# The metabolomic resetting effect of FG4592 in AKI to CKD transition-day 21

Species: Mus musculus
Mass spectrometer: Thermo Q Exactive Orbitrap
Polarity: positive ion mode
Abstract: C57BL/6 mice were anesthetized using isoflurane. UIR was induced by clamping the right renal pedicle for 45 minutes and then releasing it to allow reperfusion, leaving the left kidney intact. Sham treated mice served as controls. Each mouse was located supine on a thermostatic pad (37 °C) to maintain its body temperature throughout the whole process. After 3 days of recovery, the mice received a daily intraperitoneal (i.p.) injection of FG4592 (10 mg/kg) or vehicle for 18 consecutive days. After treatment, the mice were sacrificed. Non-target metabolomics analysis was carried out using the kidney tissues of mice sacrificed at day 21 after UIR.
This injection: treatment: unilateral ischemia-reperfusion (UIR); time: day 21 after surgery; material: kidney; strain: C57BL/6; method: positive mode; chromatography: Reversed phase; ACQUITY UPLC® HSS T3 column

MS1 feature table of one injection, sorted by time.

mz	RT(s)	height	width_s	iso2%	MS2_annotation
87.0	73	5.6e6	6	12
101.0	73	5.5e6	5	-
156.0	73	5.3e6	8	13
258.0	73	4.5e6	6	-
169.0	74	1.8e7	5	22
90.5	74	1.4e7	8	-
167.0	74	1.0e7	7	-
111.0	74	5.2e6	5	27
124.0	74	5.1e6	5	18
149.0	75	2.0e7	12	11
110.0	75	1.6e7	5	3
116.1	75	7.9e6	8	-
100.1	77	3.2e7	8	8
128.0	77	1.1e7	6	19
309.2	77	5.4e6	4	-	fructosyl-lysine, C12H24N2O7 [M+H]+
147.1	78	6.0e7	4	-
169.1	78	1.1e7	7	-
207.0	78	5.7e6	6	-
159.0	78	5.3e6	11	22
189.2	78	4.6e6	4	-
227.0	80	3.3e7	4	-
242.9	80	2.9e7	8	-
301.1	80	2.1e7	9	4
191.1	80	1.2e7	4	-
175.1	80	1.1e7	4	-
122.9	80	8.3e6	4	-
122.1	80	5.7e6	8	-
207.1	80	5.2e6	4	-
242.9	81	4.1e7	7	-
301.1	81	2.1e7	8	4
91.0	81	1.5e7	7	-
175.1	81	1.3e7	6	-
317.1	81	1.2e7	7	7
159.0	81	1.1e7	6	-
378.9	81	8.5e6	6	-
394.9	81	8.3e6	6	15
462.9	81	8.0e6	6	-
174.9	81	7.5e6	6	-
446.9	81	7.0e6	6	-
326.9	81	6.6e6	6	-
310.9	81	6.6e6	4	22
107.0	81	6.0e6	7	-
362.9	81	5.0e6	10	-
258.9	83	2.7e7	6	15
156.1	83	1.5e7	10	7	C6H10N3O2+
274.9	83	1.1e7	8	22
190.9	83	7.1e6	4	-
197.1	83	6.4e6	5	-
410.8	83	5.2e6	4	-
478.9	83	4.9e6	6	-
219.1	83	4.7e6	5	-
120.0	84	8.4e6	8	-
262.1	84	7.4e6	4	-
150.0	84	7.1e6	5	-
166.0	84	4.9e6	5	-
175.1	85	1.4e8	3	1
133.1	85	4.0e7	3	11
147.1	85	4.0e7	5	-	Glutamine, C5H10N2O3 [M+H]+
130.1	85	3.6e7	5	-
134.0	85	2.9e7	6	2	C4H8NO4+
126.0	85	2.6e7	5	14	C2H7NO3S [M+H]+
198.1	85	1.8e7	6	14	C9H16N3O2+
121.1	85	1.8e7	3	-
203.1	85	1.6e7	5	-
142.0	85	1.4e7	6	-
90.1	85	1.4e7	6	-
155.0	85	1.3e7	3	-
192.1	85	1.1e7	4	9	C8H18NO4+
224.1	85	1.0e7	5	-	C8H18NO6+
162.1	85	1.0e7	5	-	C6H16N3O2+
206.1	85	9.8e6	3	-
132.1	85	5.6e6	8	-
222.0	85	5.2e6	3	-
206.1	85	4.6e6	3	-
184.1	86	2.7e8	5	1	C5H15NO4P+
126.0	86	7.5e7	5	5	C2H7NO3S [M+H]+
106.0	86	5.0e7	5	-	C3H8NO3+
148.0	86	1.7e7	5	-
220.1	86	1.6e7	5	5	C8H14NO6+
160.1	86	1.3e7	9	-
148.1	86	1.1e7	5	-
88.0	86	9.1e6	5	-
238.1	86	8.8e6	6	-	C8H16NO7+
131.1	86	8.5e6	3	-
192.1	86	8.1e6	6	-
116.0	86	7.6e6	5	-	C4H6NO3+
142.0	86	7.0e6	5	-
259.1	86	7.0e6	3	-
272.0	86	6.3e6	6	6
263.2	86	5.2e6	5	-	C11H23N2O5+
187.1	87	4.4e7	7	-
148.1	87	4.2e7	3	6
162.1	87	2.8e7	5	17
258.1	87	1.5e7	4	-	C8H21NO6P+
291.1	87	1.4e7	5	-	Argininosuccinic acid, C10H18N4O6 [M+H]+
174.1	87	1.4e7	5	13
149.0	87	1.3e7	6	4
251.0	87	1.1e7	3	10
132.1	87	1.0e7	5	-
159.1	87	9.5e6	4	-
215.1	87	8.4e6	3	-
265.1	87	5.0e6	3	-	C12H17N4OS+
84.0	87	4.7e6	8	-
147.1	88	2.4e7	4	-	Glutamine, C5H10N2O3 [M+H]+
279.2	88	1.6e7	7	-
270.1	88	5.6e6	6	-	C8H16NO7S+
144.1	90	1.3e8	5	1	C7H14NO2+
104.1	90	2.2e7	5	-
149.0	90	2.0e7	12	-
149.1	90	1.4e7	5	-
126.0	90	1.2e7	5	28	C2H7NO3S [M+H]+
118.1	90	1.1e7	6	11
102.1	90	1.0e7	7	-
184.1	90	9.4e6	4	-
163.1	90	7.4e6	5	-
279.2	90	7.3e6	6	-
221.2	90	6.4e6	5	-
288.1	90	5.2e6	5	-	C8H18NO8S+
152.1	90	4.7e6	4	-
148.1	91	1.7e8	4	1
235.2	91	9.8e7	6	11	C10H23N2O4+
130.0	91	5.6e7	4	-
99.0	91	2.7e7	4	-
193.2	91	2.6e7	4	-
261.2	91	2.1e7	5	-
113.0	91	1.1e7	5	9
176.1	91	6.5e6	5	-	Citrulline, C6H13N3O3 [M+H]+
118.1	92	9.7e8	4	2
144.1	92	4.0e8	4	1	C7H14NO2+
235.2	92	7.1e7	5	16	C10H23N2O4+
119.1	92	5.5e7	5	3
99.0	92	2.8e7	11	-
160.1	92	9.6e6	9	-
145.0	92	5.5e6	21	13	C6H9O4+
127.0	92	5.2e6	5	-
113.0	93	1.3e7	6	8
310.1	93	8.5e6	9	-
219.2	93	4.9e6	9	-
100.1	94	3.4e7	22	-
310.1	94	9.3e6	5	-
203.1	96	3.8e7	4	-
236.2	96	3.7e7	6	-	C10H22NO5+
179.0	96	1.3e7	4	-
196.1	96	1.2e7	6	26	C6H14NO4S+
324.1	96	4.6e6	6	-	C11H18NO10+
132.1	97	5.6e8	4	15	C4H10N3O2+
146.1	97	5.6e7	5	-	C7H16NO2+
236.1	97	4.3e7	5	-	C10H22NO5+
117.1	97	3.8e7	4	-
120.1	97	2.8e7	8	-
138.1	97	1.2e7	5	4
427.1	97	8.0e6	5	-
133.1	97	7.1e6	5	11
214.1	97	5.1e6	5	-
249.2	97	4.8e6	5	-
143.1	98	3.7e7	4	-
192.1	98	3.5e7	4	7
162.1	98	2.6e7	4	-
162.1	98	1.8e7	7	-
144.1	98	1.5e7	8	-
265.2	98	1.4e7	4	-
144.1	98	7.6e6	4	-
152.1	100	1.0e7	6	-
190.1	101	4.5e7	4	-
149.0	101	2.0e7	16	3
174.1	101	2.0e7	4	17
158.1	101	1.4e7	15	-
130.0	101	1.2e7	11	-
135.1	101	8.7e6	4	-
324.1	101	5.8e6	6	-
155.1	103	6.7e7	6	-	C7H11N2O2+
146.1	103	5.3e7	6	2
138.1	103	4.2e7	6	2
134.0	103	3.8e7	6	4
134.1	103	2.8e7	4	5	C6H16NO2+
190.1	103	1.1e7	4	-
120.1	103	6.5e6	11	-
277.2	103	6.1e6	4	-
144.1	104	8.9e7	6	-
186.1	104	2.6e7	4	3	C8H16N3S+
231.1	104	2.4e7	4	-
147.1	104	2.0e7	4	-
279.2	104	2.0e7	10	-
138.1	104	1.4e7	4	5
175.1	104	1.3e7	4	4
232.1	104	1.2e7	4	-
174.1	104	8.2e6	6	22
159.1	104	7.5e6	8	-
204.1	104	5.0e6	10	-
236.1	105	3.6e7	6	3
186.1	105	1.4e7	6	6	C8H16N3S+
130.0	105	6.6e6	11	-
229.1	105	5.0e6	8	-
371.1	105	4.9e6	6	-	C11H19N2O8S2+
230.1	107	3.3e7	4	3	C9H16N3O2S+
279.2	107	1.9e7	8	-
118.1	107	1.6e7	7	11
194.0	107	6.9e6	4	-
176.1	107	6.8e6	7	-
269.0	107	5.0e6	7	-
